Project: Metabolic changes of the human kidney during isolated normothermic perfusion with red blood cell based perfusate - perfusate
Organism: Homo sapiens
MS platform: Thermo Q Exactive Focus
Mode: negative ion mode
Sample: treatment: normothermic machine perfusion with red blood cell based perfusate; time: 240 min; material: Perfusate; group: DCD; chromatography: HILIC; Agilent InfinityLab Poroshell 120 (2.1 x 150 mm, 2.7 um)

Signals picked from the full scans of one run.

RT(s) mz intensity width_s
90 447.134 1.1e5 2
90 167.108 1.1e5 3
90 355.158 1.0e5 4
90 358.992 9.9e4 3
90 197.155 9.8e4 2
90 491.375 9.6e4 1
90 577.484 9.0e4 2
90 312.379 8.6e4 2
90 215.129 8.2e4 1
90 308.061 7.9e4 16
90 567.463 7.8e4 1
90 473.364 7.6e4 1
90 215.165 7.3e4 2
90 250.344 7.3e4 1
90 173.118 7.0e4 3
90 489.358 6.9e4 1
90 229.181 6.8e4 1
90 303.038 6.5e4 2
90 249.113 6.5e4 2
90 421.332 6.4e4 1
90 237.337 5.8e4 2
90 221.082 5.5e4 1
90 236.870 4.0e4 7
90 159.066 3.8e4 14
90 269.212 2.7e5 2
90 311.223 2.6e5 2
90 271.228 2.5e5 2
90 299.370 1.7e5 2
90 213.150 1.4e5 2
90 187.134 1.3e5 2
90 517.390 1.3e5 1
90 519.407 1.3e5 2
90 185.118 1.3e5 3
90 573.452 1.1e5 2
90 439.344 1.1e5 1
90 143.071 1.1e5 4
90 332.084 1.1e5 20
90 521.423 1.0e5 1
90 437.327 9.5e4 1
90 306.014 8.5e4 10
